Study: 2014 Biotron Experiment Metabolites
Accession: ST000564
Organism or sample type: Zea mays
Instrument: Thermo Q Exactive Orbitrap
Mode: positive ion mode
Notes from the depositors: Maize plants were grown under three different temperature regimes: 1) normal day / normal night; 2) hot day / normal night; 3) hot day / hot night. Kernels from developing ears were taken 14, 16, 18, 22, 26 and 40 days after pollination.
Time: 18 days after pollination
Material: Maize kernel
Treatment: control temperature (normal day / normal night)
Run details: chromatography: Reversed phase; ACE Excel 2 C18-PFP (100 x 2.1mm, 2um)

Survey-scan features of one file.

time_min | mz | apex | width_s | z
0.05 | 81.046 | 2.3e7 | 2 | -
0.06 | 112.063 | 3.9e7 | 1 | -
0.06 | 126.078 | 2.1e7 | 1 | -
0.06 | 111.067 | 1.8e7 | 1 | -
0.06 | 125.083 | 1.1e7 | 1 | -
0.06 | 85.052 | 9.0e6 | 1 | -
0.06 | 112.088 | 9.0e6 | 1 | -
0.06 | 153.089 | 7.7e6 | 1 | -
0.06 | 151.073 | 7.7e6 | 1 | -
0.06 | 98.072 | 7.0e6 | 1 | -
0.06 | 140.058 | 6.4e6 | 1 | -
0.06 | 124.063 | 6.3e6 | 1 | -
0.06 | 112.052 | 5.9e6 | 2 | -
0.06 | 84.057 | 5.5e6 | 1 | -
0.06 | 137.058 | 5.1e6 | 1 | -
0.06 | 86.036 | 4.0e6 | 1 | -
0.06 | 126.067 | 3.1e6 | 1 | -
0.06 | 150.079 | 3.0e6 | 2 | -
0.06 | 153.078 | 2.7e6 | 1 | -
0.06 | 129.054 | 2.5e6 | 1 | -
0.06 | 137.083 | 2.2e6 | 2 | -
0.06 | 99.056 | 2.1e6 | 6 | -
0.06 | 97.077 | 1.7e6 | 1 | -
0.06 | 166.109 | 1.7e6 | 1 | -
0.07 | 110.521 | 6.7e7 | 1 | -
0.07 | 144.982 | 3.1e7 | 1 | -
0.07 | 101.072 | 8.5e6 | 1 | -
0.07 | 786.602 | 7.1e6 | 1 | -
0.07 | 89.009 | 2.3e6 | 2 | -
0.08 | 112.018 | 3.4e7 | 2 | -
0.08 | 130.534 | 4.3e6 | 1 | -
0.09 | 110.021 | 9.0e8 | 2 | -
0.09 | 182.985 | 2.5e8 | 1 | 1
0.09 | 98.513 | 2.1e8 | 2 | 1
0.09 | 89.507 | 1.3e8 | 2 | -
0.09 | 111.020 | 9.0e7 | 2 | -
0.09 | 154.990 | 5.3e7 | 2 | 1
0.09 | 109.023 | 5.2e7 | 2 | -
0.09 | 141.959 | 4.1e7 | 2 | 1
0.09 | 109.523 | 3.3e7 | 2 | -
0.09 | 328.915 | 3.2e7 | 2 | 1
0.09 | 180.990 | 1.7e7 | 2 | -
0.09 | 113.964 | 1.6e7 | 2 | -
0.09 | 97.515 | 1.4e7 | 2 | -
0.09 | 287.889 | 1.3e7 | 2 | -
0.09 | 99.014 | 1.2e7 | 2 | -
0.09 | 224.012 | 1.1e7 | 2 | -
0.09 | 181.988 | 1.1e7 | 2 | -
0.09 | 98.014 | 9.2e6 | 2 | -
0.09 | 111.522 | 8.1e6 | 2 | -
0.09 | 88.510 | 7.7e6 | 2 | -
0.09 | 90.009 | 6.3e6 | 2 | -
0.09 | 200.996 | 6.0e6 | 2 | -
0.09 | 300.920 | 5.9e6 | 2 | -
0.09 | 186.981 | 5.9e6 | 2 | -
0.09 | 99.513 | 5.1e6 | 2 | -
0.09 | 119.026 | 4.7e6 | 2 | -
0.09 | 122.548 | 4.5e6 | 2 | -
0.09 | 77.999 | 4.4e6 | 2 | -
0.09 | 326.920 | 4.0e6 | 2 | -
0.09 | 99.013 | 3.7e6 | 2 | 1
0.09 | 152.995 | 3.4e6 | 2 | -
0.09 | 112.520 | 3.3e6 | 2 | -
0.09 | 226.012 | 2.9e6 | 2 | -
0.09 | 327.918 | 2.8e6 | 2 | -
0.09 | 196.017 | 2.5e6 | 2 | -
0.09 | 139.963 | 2.2e6 | 2 | -
0.09 | 183.985 | 2.1e6 | 1 | -
0.09 | 139.988 | 2.1e6 | 2 | -
0.09 | 91.505 | 2.1e6 | 1 | -
0.09 | 119.523 | 2.0e6 | 2 | -
0.09 | 90.008 | 2.0e6 | 2 | -
0.09 | 117.028 | 1.7e6 | 2 | -
0.09 | 102.035 | 3.0e7 | 2 | -
0.09 | 159.969 | 6.0e6 | 2 | -
0.09 | 81.521 | 3.4e6 | 2 | -
0.10 | 158.962 | 2.8e6 | 9 | -
0.10 | 199.988 | 2.3e6 | 2 | -
0.10 | 171.993 | 2.2e6 | 2 | 1
0.16 | 115.076 | 1.8e6 | 17 | 1
0.18 | 90.527 | 7.1e6 | 14 | -
0.21 | 159.969 | 2.2e6 | 3 | -
0.22 | 99.532 | 3.7e6 | 32 | -
0.33 | 90.527 | 5.8e6 | 4 | -
0.35 | 118.087 | 1.9e6 | 34 | -
0.40 | 90.527 | 5.2e6 | 3 | -
0.44 | 140.068 | 2.1e6 | 31 | -
0.46 | 90.527 | 5.3e6 | 5 | -
0.54 | 90.527 | 4.7e6 | 3 | -
0.55 | 88.024 | 3.1e6 | 27 | -
0.56 | 79.019 | 3.4e6 | 28 | -
0.60 | 159.969 | 2.8e6 | 28 | -
0.60 | 139.982 | 1.8e6 | 33 | -
0.60 | 136.953 | 1.5e6 | 24 | 1
0.60 | 116.967 | 1.5e6 | 21 | -
0.63 | 146.165 | 9.7e6 | 3 | 1
0.63 | 86.993 | 5.5e6 | 1 | -
0.64 | 82.538 | 2.8e6 | 4 | -
0.65 | 86.993 | 2.1e7 | 2 | 1
0.65 | 164.041 | 1.5e6 | 3 | 1
